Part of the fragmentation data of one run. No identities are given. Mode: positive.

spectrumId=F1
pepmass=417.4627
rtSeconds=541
184.0684 [10%];
196.9428 [2%];
211.0468 [3%];
267.0992 [6%];
268.0831 [11%];
269.0910 [5%];
355.1489 [3%];
372.1592 [3%];
373.1912 [100%];
374.1909 [21%];
375.1685 [16%];
399.1373 [12%];
400.0642 [4%]
//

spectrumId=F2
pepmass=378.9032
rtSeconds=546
227.1531 [5%];
229.0471 [4%];
247.1620 [4%];
267.1589 [6%];
271.1310 [6%];
275.0999 [23%];
276.0927 [8%];
279.1107 [5%];
287.1218 [4%];
293.1386 [32%];
305.1468 [8%];
315.2344 [4%];
319.1747 [11%];
320.1060 [4%];
333.2121 [24%];
334.1487 [6%];
337.1511 [4%];
343.2062 [12%];
351.2325 [4%];
359.1278 [3%];
361.1700 [100%];
362.1500 [23%]
//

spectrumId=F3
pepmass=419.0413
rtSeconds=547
184.0580 [71%];
185.0259 [4%];
197.0259 [14%];
198.0373 [3%];
211.0238 [23%];
212.0780 [5%];
231.0599 [3%];
267.0965 [45%];
268.1158 [100%];
269.0923 [64%];
270.0730 [3%];
307.0478 [7%];
347.2995 [3%];
361.1089 [5%];
373.1396 [5%];
374.1310 [13%];
375.1555 [57%];
376.1168 [3%];
376.4365 [4%];
391.3209 [2%];
400.9928 [2%];
404.1468 [2%]
//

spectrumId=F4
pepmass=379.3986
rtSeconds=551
247.1318 [8%];
249.1225 [5%];
257.1046 [5%];
265.1686 [6%];
271.1385 [5%];
275.1201 [26%];
276.0932 [6%];
287.1830 [7%];
293.1265 [43%];
294.1709 [9%];
305.2023 [7%];
319.1520 [13%];
320.2211 [6%];
333.2164 [26%];
334.1881 [7%];
337.2015 [48%];
338.1821 [9%];
343.1694 [14%];
351.1546 [5%];
359.2072 [6%];
361.1547 [100%];
362.1913 [24%]
//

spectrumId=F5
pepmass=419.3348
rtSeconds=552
184.0452 [12%];
197.0738 [4%];
267.1637 [11%];
268.0537 [20%];
269.1003 [15%];
300.9593 [3%];
307.2186 [5%];
359.1539 [6%];
362.1780 [2%];
373.1704 [7%];
374.2571 [8%];
375.2057 [100%];
376.2242 [20%];
400.3460 [2%];
401.1657 [7%];
403.2053 [74%];
404.2003 [5%]
//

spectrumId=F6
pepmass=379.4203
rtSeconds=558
227.1678 [5%];
239.1209 [3%];
247.1355 [5%];
265.1482 [3%];
275.1451 [26%];
276.1695 [7%];
287.1996 [8%];
293.1246 [30%];
294.1347 [8%];
305.1747 [11%];
315.1635 [4%];
319.1828 [9%];
320.1967 [5%];
331.1887 [7%];
333.1981 [19%];
334.2090 [5%];
337.1878 [6%];
343.1827 [12%];
359.1855 [7%];
360.2201 [4%];
361.1675 [100%];
362.1764 [19%]
//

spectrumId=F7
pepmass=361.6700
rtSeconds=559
173.0352 [5%];
201.1028 [9%];
239.1329 [4%];
247.1326 [12%];
248.1809 [3%];
275.1295 [100%];
276.0892 [20%];
277.2047 [3%];
287.1491 [3%];
299.1810 [5%];
301.1598 [7%];
302.2171 [4%];
305.0919 [4%];
315.1591 [8%];
317.2194 [3%];
319.1602 [7%];
320.1359 [3%];
325.1424 [4%];
333.1756 [21%];
334.2528 [5%];
343.1758 [25%];
344.1754 [9%]
//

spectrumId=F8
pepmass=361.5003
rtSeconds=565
173.0905 [3%];
174.0746 [4%];
215.0834 [6%];
239.1319 [7%];
241.1517 [3%];
247.1130 [8%];
249.1576 [3%];
267.1171 [4%];
275.0956 [100%];
276.0810 [16%];
287.1101 [4%];
300.0167 [7%];
305.1112 [5%];
315.1805 [11%];
317.1619 [3%];
319.0624 [9%];
333.1728 [31%];
334.2617 [7%];
343.1020 [22%];
344.1500 [8%];
346.1743 [4%];
347.2538 [4%]
//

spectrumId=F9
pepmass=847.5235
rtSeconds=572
406.1283 [45%];
407.1452 [30%];
419.1584 [36%];
433.1127 [39%];
434.1668 [24%];
435.2035 [25%];
449.1029 [18%];
450.1539 [30%];
451.0959 [100%];
452.1224 [31%];
453.1364 [19%];
620.1621 [17%];
714.3152 [81%];
715.3087 [42%];
801.2681 [16%];
802.2673 [18%];
809.2729 [19%];
810.3363 [19%];
827.4358 [39%];
828.3668 [42%];
829.2687 [40%];
830.4388 [23%]
//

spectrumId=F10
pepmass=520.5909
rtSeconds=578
184.0598 [100%];
185.0475 [6%];
502.2797 [79%];
503.2864 [23%];
504.2726 [3%]
//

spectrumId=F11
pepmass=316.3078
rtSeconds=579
252.2549 [30%];
253.2511 [8%];
270.2769 [68%];
271.2454 [10%];
298.2440 [100%];
299.2718 [17%]
//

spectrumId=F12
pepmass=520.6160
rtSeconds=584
184.0510 [100%];
185.1330 [3%];
501.3173 [3%];
502.2920 [77%];
503.2369 [21%];
504.2589 [6%];
512.2406 [2%]
//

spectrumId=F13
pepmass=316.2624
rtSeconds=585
184.1781 [5%];
189.0230 [3%];
251.1904 [4%];
252.2241 [40%];
253.2108 [6%];
255.0377 [3%];
255.2579 [3%];
258.0530 [3%];
259.1204 [3%];
268.1970 [20%];
269.1198 [10%];
270.2625 [73%];
271.2965 [9%];
273.0851 [3%];
273.3199 [4%];
275.9907 [3%];
296.1792 [19%];
296.3619 [8%];
297.1181 [6%];
297.2892 [3%];
298.2707 [100%];
299.1824 [8%]
//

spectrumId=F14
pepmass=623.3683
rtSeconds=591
213.0597 [3%];
299.1005 [5%];
349.1430 [30%];
353.1973 [5%];
419.2174 [23%];
423.2624 [11%];
456.3051 [4%];
468.1340 [3%];
469.1361 [14%];
477.2230 [4%];
495.2975 [4%];
551.1794 [8%];
569.1710 [8%];
576.2624 [5%];
577.2926 [4%];
588.2356 [4%];
592.2811 [4%];
603.2174 [3%];
604.2761 [13%];
605.2152 [12%];
606.3119 [10%];
621.3160 [100%]
//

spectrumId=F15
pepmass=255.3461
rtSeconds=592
108.9602 [14%];
111.0917 [23%];
115.1156 [16%];
142.1157 [14%];
157.1337 [11%];
171.1841 [33%];
183.0396 [24%];
185.1160 [71%];
195.0844 [17%];
197.1498 [12%];
199.1158 [35%];
209.1155 [15%];
212.0572 [12%];
213.0917 [23%];
217.0545 [23%];
219.2148 [100%];
225.0553 [12%];
227.1005 [12%];
235.1955 [32%];
237.0529 [56%];
237.2154 [16%];
240.0307 [36%]
//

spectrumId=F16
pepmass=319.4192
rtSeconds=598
205.0615 [17%];
207.0696 [11%];
211.0843 [9%];
217.2178 [7%];
232.9966 [22%];
234.1676 [21%];
261.1710 [15%];
262.0397 [23%];
263.0548 [33%];
271.2997 [29%];
274.1153 [8%];
275.2131 [23%];
276.1549 [15%];
277.0217 [10%];
279.1160 [10%];
282.2721 [7%];
283.0771 [6%];
290.9908 [12%];
299.3159 [21%];
301.1832 [100%];
302.0287 [16%];
302.2360 [23%]
//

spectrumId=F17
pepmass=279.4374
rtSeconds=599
109.1226 [13%];
121.1053 [19%];
123.0974 [10%];
131.0872 [21%];
135.1291 [21%];
137.1474 [13%];
149.0743 [30%];
151.0833 [11%];
153.0308 [12%];
161.1391 [11%];
163.1181 [20%];
165.0832 [11%];
167.0591 [16%];
173.0883 [19%];
177.1002 [21%];
181.1235 [16%];
187.1580 [15%];
209.1096 [17%];
219.0541 [18%];
243.1623 [100%];
261.1942 [78%];
262.2130 [10%]
//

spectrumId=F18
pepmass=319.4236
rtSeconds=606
133.0657 [19%];
191.2420 [13%];
192.1268 [13%];
221.1965 [17%];
225.1606 [13%];
243.1582 [15%];
247.2764 [18%];
249.1233 [31%];
253.2717 [13%];
257.9281 [14%];
261.0969 [24%];
271.1441 [20%];
275.0847 [13%];
283.0952 [22%];
293.2622 [25%];
297.9911 [19%];
299.3672 [30%];
300.1528 [20%];
301.1513 [100%];
302.1495 [42%];
304.0133 [17%];
315.7093 [14%]
//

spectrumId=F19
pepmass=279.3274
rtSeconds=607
107.0789 [19%];
121.1107 [20%];
135.1290 [41%];
137.1714 [18%];
149.1101 [76%];
159.0932 [20%];
161.1175 [31%];
163.1415 [38%];
167.0680 [29%];
173.1185 [30%];
175.1006 [28%];
177.0792 [29%];
187.0877 [21%];
195.0849 [18%];
209.0369 [20%];
217.1159 [19%];
219.1789 [43%];
231.1934 [21%];
241.2493 [24%];
243.1299 [100%];
259.1823 [56%];
261.1585 [87%]
//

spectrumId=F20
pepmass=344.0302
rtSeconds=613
102.0727 [5%];
120.1434 [8%];
173.1112 [6%];
184.1694 [46%];
186.2326 [100%];
187.1765 [12%];
200.1967 [4%];
202.1759 [18%];
213.1244 [4%];
215.2617 [14%];
228.1351 [5%];
229.2225 [10%];
240.2253 [14%];
267.1448 [5%];
281.2056 [5%];
300.3083 [4%];
307.1975 [11%];
324.2986 [5%];
325.1069 [10%];
325.3128 [5%];
326.2383 [18%];
342.3430 [5%]
//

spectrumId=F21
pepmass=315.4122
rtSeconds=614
149.0850 [22%];
191.9909 [14%];
203.1859 [8%];
208.9938 [7%];
250.1804 [23%];
255.1987 [26%];
257.2081 [13%];
268.2824 [25%];
269.1455 [36%];
270.0891 [15%];
270.2483 [11%];
272.1780 [10%];
273.2281 [7%];
277.1782 [7%];
278.9034 [7%];
279.2652 [28%];
287.2322 [10%];
296.2208 [100%];
296.9044 [6%];
297.1552 [30%];
297.3128 [7%];
298.2335 [24%]
//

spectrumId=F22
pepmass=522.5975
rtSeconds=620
184.0390 [100%];
185.0498 [7%];
504.3291 [79%];
505.3418 [21%];
506.3319 [7%]
//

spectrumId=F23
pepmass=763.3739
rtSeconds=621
465.3090 [8%];
466.2448 [8%];
563.1606 [7%];
606.7097 [7%];
611.9514 [7%];
697.3922 [10%];
715.3043 [7%];
715.4683 [7%];
716.4596 [7%];
717.2814 [10%];
718.3501 [8%];
719.2677 [23%];
720.3351 [14%];
725.3695 [20%];
727.3169 [16%];
732.3126 [6%];
743.3907 [100%];
744.3549 [76%];
744.7439 [7%];
745.2961 [34%];
746.0974 [9%];
746.4531 [21%]
//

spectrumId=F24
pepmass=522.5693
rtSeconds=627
184.0526 [50%];
185.0832 [4%];
410.3291 [4%];
439.1304 [7%];
440.1836 [3%];
441.1314 [8%];
442.1206 [3%];
463.1956 [3%];
475.2567 [2%];
480.1592 [3%];
481.1886 [2%];
482.2037 [3%];
483.9523 [2%];
503.2209 [3%];
504.2864 [100%];
505.2752 [22%];
506.3826 [5%]
//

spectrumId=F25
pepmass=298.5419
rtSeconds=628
110.9597 [6%];
121.0996 [26%];
152.9839 [9%];
186.2089 [9%];
197.1155 [13%];
199.8645 [5%];
221.2399 [4%];
224.0845 [6%];
225.1467 [15%];
239.1460 [12%];
245.0962 [64%];
251.1164 [22%];
253.0843 [8%];
253.9265 [5%];
255.2439 [5%];
256.9905 [18%];
261.0844 [9%];
262.0218 [18%];
263.1751 [11%];
279.1543 [77%];
280.1385 [28%];
281.2159 [100%]
//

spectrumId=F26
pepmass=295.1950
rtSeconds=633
109.0821 [3%];
137.1072 [13%];
163.1045 [2%];
165.0670 [7%];
167.1146 [20%];
171.0440 [3%];
183.0555 [2%];
193.1099 [2%];
195.1381 [3%];
217.1389 [3%];
221.1578 [3%];
231.1256 [3%];
241.1545 [17%];
259.2075 [10%];
277.2057 [100%];
278.1847 [8%]
//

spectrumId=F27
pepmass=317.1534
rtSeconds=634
135.0213 [10%];
148.9850 [17%];
163.0846 [18%];
180.1764 [11%];
188.9911 [62%];
197.0524 [35%];
205.1158 [34%];
213.1776 [8%];
215.1466 [37%];
216.0530 [55%];
243.0800 [7%];
249.0225 [40%];
251.2610 [2%];
252.0639 [37%];
255.1470 [30%];
269.2080 [10%];
270.1159 [100%];
271.2087 [25%];
279.2081 [17%];
297.1022 [48%];
299.1770 [12%]
//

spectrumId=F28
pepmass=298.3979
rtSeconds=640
107.0219 [9%];
113.1158 [10%];
114.1470 [6%];
119.0842 [10%];
124.1147 [6%];
129.1470 [18%];
133.1459 [14%];
137.1068 [6%];
147.0844 [13%];
148.1467 [6%];
165.2036 [12%];
178.0219 [12%];
213.0530 [12%];
231.1246 [8%];
240.8972 [19%];
243.3030 [14%];
251.2913 [29%];
268.2452 [41%];
270.3407 [20%];
277.2243 [100%];
278.1652 [44%];
279.2261 [32%]
//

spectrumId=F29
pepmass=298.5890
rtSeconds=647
148.0487 [3%];
154.0531 [8%];
161.1464 [8%];
170.0530 [9%];
179.1779 [10%];
183.1774 [23%];
226.9907 [15%];
243.1111 [18%];
245.2146 [18%];
256.0531 [8%];
260.1465 [4%];
261.1149 [6%];
262.2407 [12%];
263.1779 [7%];
269.3031 [6%];
270.2405 [8%];
278.0515 [4%];
279.1291 [100%];
280.1158 [5%];
281.0888 [6%];
281.2765 [5%];
282.2791 [12%]
//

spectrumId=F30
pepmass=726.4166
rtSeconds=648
255.2184 [3%];
280.1996 [9%];
326.1636 [5%];
337.1233 [4%];
339.1584 [19%];
354.2050 [2%];
355.1244 [6%];
356.1786 [3%];
370.2798 [100%];
371.2647 [18%];
463.2234 [2%];
464.2535 [2%];
601.2687 [3%];
641.2576 [11%];
642.2839 [3%];
706.4125 [17%];
707.4976 [6%];
707.9523 [6%];
708.3670 [62%];
709.3616 [30%]
//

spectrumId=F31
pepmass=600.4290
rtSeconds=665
536.3698 [2%];
536.5376 [2%];
546.4990 [100%];
547.4562 [46%];
548.4934 [7%];
562.4949 [8%];
563.4761 [4%];
564.4760 [93%];
565.1066 [4%];
565.4773 [38%];
566.5542 [6%];
580.4613 [8%];
581.5321 [6%];
582.4602 [73%];
583.0865 [3%];
583.4635 [22%];
584.3743 [2%]
//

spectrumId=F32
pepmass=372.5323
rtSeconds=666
120.1580 [21%];
129.0733 [13%];
157.0203 [10%];
164.0314 [7%];
200.1788 [7%];
201.1471 [7%];
215.1882 [7%];
221.0144 [7%];
231.2599 [8%];
259.0156 [10%];
259.9929 [8%];
268.1516 [11%];
271.3349 [7%];
283.2490 [8%];
303.0845 [7%];
315.1325 [7%];
328.3810 [22%];
335.1774 [12%];
343.1468 [7%];
353.2630 [100%];
354.2977 [40%];
356.2755 [7%]
//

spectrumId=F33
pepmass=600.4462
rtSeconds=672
301.2564 [3%];
363.2857 [3%];
415.2162 [5%];
518.5892 [3%];
534.5967 [3%];
535.5839 [3%];
536.4913 [5%];
540.4410 [3%];
546.4916 [100%];
547.4574 [53%];
562.4718 [28%];
563.5123 [15%];
564.5164 [94%];
565.4835 [31%];
566.4164 [6%];
580.4741 [33%];
581.0512 [3%];
581.4680 [20%];
582.4218 [88%];
583.3756 [43%];
583.8823 [4%];
584.3461 [7%]
//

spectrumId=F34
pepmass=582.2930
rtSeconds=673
536.5200 [4%];
537.5221 [2%];
544.4874 [5%];
545.5209 [3%];
546.5309 [100%];
547.4598 [51%];
550.3179 [9%];
551.3625 [5%];
562.4244 [14%];
563.3654 [5%];
564.4081 [42%];
564.9948 [3%];
565.4304 [14%]
//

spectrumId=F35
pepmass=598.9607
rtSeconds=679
516.4647 [2%];
534.4170 [18%];
534.6008 [4%];
535.5190 [11%];
536.4369 [4%];
546.4711 [16%];
552.4830 [7%];
562.4927 [96%];
563.4796 [42%];
564.4841 [34%];
580.0025 [2%];
580.4368 [100%];
580.9913 [3%];
581.4556 [36%];
582.4761 [17%]
//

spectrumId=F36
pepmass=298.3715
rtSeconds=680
116.1158 [4%];
120.9829 [7%];
126.9906 [3%];
163.1196 [5%];
167.1790 [11%];
183.2096 [3%];
197.1471 [4%];
209.0725 [4%];
214.9068 [7%];
232.1158 [7%];
232.9546 [20%];
233.1977 [43%];
234.2004 [5%];
243.2444 [33%];
251.1486 [3%];
254.0844 [4%];
257.0132 [3%];
261.2186 [34%];
262.1533 [4%];
263.0540 [4%];
279.1657 [100%];
280.1285 [18%]
//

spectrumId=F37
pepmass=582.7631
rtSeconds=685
546.4983 [100%];
547.4774 [49%];
548.4430 [11%];
554.4617 [2%];
563.4841 [6%];
564.4674 [43%];
565.0096 [3%];
565.4523 [13%];
566.3505 [3%]
//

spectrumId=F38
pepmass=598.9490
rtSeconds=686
518.5754 [3%];
534.4712 [20%];
535.5042 [8%];
541.8656 [2%];
546.4640 [50%];
552.3997 [5%];
553.4258 [3%];
561.4650 [3%];
562.4672 [73%];
563.4844 [29%];
564.4510 [55%];
565.4141 [3%];
579.4327 [7%];
580.4356 [100%];
581.4689 [30%];
582.4192 [33%];
582.7656 [3%];
583.0072 [3%];
597.0552 [2%]
//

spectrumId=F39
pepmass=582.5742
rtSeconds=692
535.5278 [8%];
536.5059 [2%];
546.4560 [15%];
547.4932 [10%];
553.3733 [2%];
563.4691 [100%];
564.4241 [30%];
565.4518 [6%]
//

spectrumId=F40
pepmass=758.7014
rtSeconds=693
340.2069 [3%];
382.3225 [3%];
404.2923 [5%];
420.3121 [37%];
421.3021 [13%];
422.3637 [11%];
440.2076 [5%];
478.3377 [5%];
502.1979 [10%];
503.1421 [3%];
680.4060 [4%];
681.4681 [2%];
694.4283 [2%];
696.4478 [4%];
698.4160 [2%];
712.4136 [3%];
722.3817 [3%];
738.5024 [7%];
739.4290 [5%];
740.4362 [100%];
741.3958 [45%];
742.3667 [6%]
//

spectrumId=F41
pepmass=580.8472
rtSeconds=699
534.4781 [10%];
535.4692 [5%];
536.5468 [2%];
546.4557 [3%];
552.4655 [3%];
553.4647 [2%];
562.4609 [100%];
563.4434 [43%];
564.4183 [7%]
//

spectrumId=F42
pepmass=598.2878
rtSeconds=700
415.2673 [2%];
532.5079 [3%];
534.5526 [5%];
550.4956 [13%];
551.6609 [5%];
552.5410 [4%];
560.5341 [96%];
561.5096 [45%];
562.4814 [29%];
563.4598 [8%];
568.5472 [5%];
569.4822 [3%];
578.4823 [100%];
579.5082 [40%];
580.4442 [55%];
580.9503 [3%];
581.4727 [14%]
//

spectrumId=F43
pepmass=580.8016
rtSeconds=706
450.2308 [2%];
533.4178 [11%];
534.4785 [10%];
535.5027 [6%];
536.4438 [4%];
546.4696 [29%];
551.4637 [5%];
552.4567 [6%];
553.3963 [2%];
561.4740 [4%];
562.4710 [100%];
563.4330 [33%];
564.4374 [15%]
//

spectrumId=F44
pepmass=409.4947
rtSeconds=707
209.0550 [26%];
211.0809 [20%];
237.0924 [19%];
249.1524 [19%];
265.1516 [23%];
267.1324 [100%];
268.1567 [39%];
269.1622 [45%];
283.2321 [23%];
307.1682 [24%];
309.1472 [19%];
321.3161 [25%];
333.2150 [20%];
334.1172 [38%];
335.1241 [30%];
364.3135 [20%];
373.3153 [26%];
381.1924 [20%];
390.2487 [60%];
391.2412 [92%];
392.2685 [93%];
393.2344 [25%]
//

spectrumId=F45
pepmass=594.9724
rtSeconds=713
548.4858 [33%];
549.4962 [20%];
550.5544 [6%];
560.5220 [2%];
566.4896 [9%];
567.5857 [5%];
576.4967 [100%];
577.4282 [32%];
578.4008 [15%]
//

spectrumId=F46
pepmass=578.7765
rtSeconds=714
282.2091 [2%];
284.2711 [3%];
311.2407 [3%];
375.1156 [3%];
450.3959 [3%];
468.2632 [6%];
514.3596 [4%];
514.5908 [4%];
515.3618 [3%];
516.5648 [6%];
520.4241 [4%];
532.4485 [80%];
533.4861 [37%];
534.4435 [29%];
549.4774 [11%];
550.4780 [100%];
551.4450 [43%];
552.3281 [4%];
559.5948 [3%];
560.3557 [9%];
561.3959 [6%];
562.4321 [46%]
//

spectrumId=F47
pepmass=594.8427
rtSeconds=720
482.4500 [4%];
511.2734 [2%];
532.5153 [4%];
548.5364 [28%];
549.5122 [15%];
550.4755 [7%];
552.3608 [2%];
560.4949 [31%];
566.4664 [15%];
567.4606 [6%];
568.5243 [2%];
575.4655 [5%];
576.4792 [100%];
577.4124 [42%];
578.4458 [24%]
//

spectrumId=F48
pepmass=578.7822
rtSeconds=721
502.4910 [5%];
516.4579 [3%];
520.5316 [3%];
532.4396 [18%];
533.4331 [6%];
534.4891 [23%];
543.4834 [2%];
550.4266 [16%];
551.5007 [5%];
552.5271 [3%];
560.4050 [11%];
561.4647 [5%];
562.4626 [100%]
//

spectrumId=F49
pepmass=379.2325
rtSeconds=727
145.1079 [23%];
147.1188 [24%];
157.0702 [21%];
173.1836 [18%];
185.0703 [20%];
187.1210 [12%];
199.1567 [18%];
213.1085 [22%];
227.0963 [15%];
239.1569 [30%];
241.1211 [15%];
253.1778 [77%];
255.2409 [28%];
267.1497 [14%];
269.2245 [13%];
271.2240 [13%];
281.2131 [20%];
293.1970 [16%];
295.1987 [100%];
297.1936 [12%];
309.1992 [55%];
310.2007 [27%]
//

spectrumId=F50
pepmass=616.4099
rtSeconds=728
560.5129 [3%];
562.4755 [2%];
578.4912 [2%];
580.4462 [100%];
581.4015 [41%];
596.4212 [4%];
597.4155 [3%];
598.4049 [22%];
598.9631 [4%];
599.4512 [9%];
599.9440 [2%]
//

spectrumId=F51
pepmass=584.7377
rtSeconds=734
264.2664 [10%];
265.2567 [4%];
282.2623 [3%];
310.2517 [35%];
311.2624 [8%];
328.2625 [13%];
548.4891 [62%];
549.5033 [33%];
550.5103 [8%];
565.5248 [5%];
566.4951 [100%];
567.4637 [32%];
568.4639 [6%]
//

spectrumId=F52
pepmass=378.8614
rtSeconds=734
142.0969 [13%];
157.0997 [66%];
158.0778 [14%];
159.0782 [75%];
160.0354 [11%];
171.1022 [100%];
183.1210 [8%];
185.1083 [8%];
197.1919 [25%];
199.1284 [16%];
209.1508 [10%];
211.1259 [13%];
213.1511 [11%];
223.0145 [9%];
237.1309 [12%];
251.0924 [13%];
253.1885 [55%];
254.1247 [21%];
293.1323 [41%];
307.2225 [12%];
321.1427 [8%];
361.2601 [14%]
//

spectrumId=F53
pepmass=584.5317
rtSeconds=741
177.0756 [3%];
264.2531 [7%];
265.2601 [5%];
281.3252 [7%];
282.3097 [7%];
283.2594 [3%];
310.2587 [37%];
311.2988 [14%];
326.2525 [14%];
327.2434 [6%];
328.2770 [12%];
371.1644 [16%];
546.5274 [3%];
547.4528 [12%];
548.4882 [61%];
549.5161 [28%];
550.4216 [27%];
564.4919 [35%];
565.4546 [100%];
566.4636 [99%];
567.4225 [34%];
568.4434 [9%]
//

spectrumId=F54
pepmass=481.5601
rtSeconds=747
355.1689 [100%];
356.1680 [20%];
453.3421 [12%];
463.2825 [4%];
464.2478 [2%];
465.1956 [3%]
//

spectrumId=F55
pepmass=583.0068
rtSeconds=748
264.2712 [4%];
280.3307 [6%];
282.2380 [3%];
308.2947 [3%];
310.2576 [15%];
311.2400 [5%];
326.2721 [15%];
327.2397 [4%];
328.2798 [3%];
548.4145 [5%];
563.4697 [8%];
564.4912 [100%];
565.4341 [35%];
566.2928 [6%];
566.5871 [2%]
//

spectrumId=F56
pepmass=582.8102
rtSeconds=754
264.2326 [3%];
280.2918 [9%];
281.2350 [3%];
282.1940 [2%];
310.2488 [21%];
311.2950 [3%];
326.2700 [18%];
327.2255 [4%];
328.3118 [3%];
518.4847 [2%];
546.5654 [2%];
548.4602 [9%];
563.5364 [5%];
564.4623 [100%];
565.4633 [34%];
566.4766 [22%]
//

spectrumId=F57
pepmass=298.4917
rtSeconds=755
109.0837 [38%];
111.1469 [31%];
124.8742 [66%];
132.9899 [64%];
136.0529 [23%];
160.9903 [20%];
180.9590 [33%];
185.8969 [59%];
201.0827 [50%];
205.2406 [80%];
213.0218 [26%];
228.9283 [41%];
238.8055 [21%];
253.0395 [46%];
261.2298 [96%];
262.2096 [26%];
263.2094 [25%];
264.9906 [27%];
270.2469 [58%];
278.3029 [21%];
279.2141 [100%];
280.1768 [18%]
//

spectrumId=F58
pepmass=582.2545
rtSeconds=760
195.1706 [4%];
241.1799 [6%];
280.2790 [97%];
281.2531 [27%];
282.2967 [9%];
298.2573 [15%];
308.2109 [10%];
309.2337 [6%];
310.2182 [9%];
326.2554 [100%];
327.2593 [20%];
328.2385 [4%];
534.4973 [18%];
535.4849 [5%];
536.6099 [4%];
546.5493 [4%];
548.4894 [5%];
562.4579 [29%];
563.4888 [11%];
564.4662 [71%];
565.4504 [21%];
566.5107 [6%]
//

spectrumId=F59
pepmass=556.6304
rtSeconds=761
282.2861 [100%];
283.2630 [29%];
284.2424 [2%];
300.2818 [72%];
301.2935 [12%];
376.1659 [3%];
376.7699 [3%];
502.5029 [2%];
520.5329 [30%];
521.4908 [10%];
538.5095 [53%];
539.4974 [21%];
540.3986 [3%]
//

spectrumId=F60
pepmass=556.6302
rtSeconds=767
282.2686 [69%];
283.2664 [14%];
284.2768 [2%];
298.2618 [100%];
299.2610 [30%];
300.2586 [45%];
301.2452 [7%];
318.2945 [3%];
471.2140 [2%];
496.4531 [2%];
515.3406 [2%];
518.4644 [5%];
520.5411 [20%];
521.3670 [4%];
536.5486 [21%];
537.4722 [15%];
538.5227 [46%];
539.3502 [52%];
540.3629 [8%];
547.0459 [3%]
//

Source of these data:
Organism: Fungi
Instrument: amaZon X
Preparation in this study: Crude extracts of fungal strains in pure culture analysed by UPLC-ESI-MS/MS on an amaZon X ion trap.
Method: UPLC-ESI-MS/MS, amaZon X
Setting: root endosphere isolate
Material: crude extract of pure fungal culture
Title: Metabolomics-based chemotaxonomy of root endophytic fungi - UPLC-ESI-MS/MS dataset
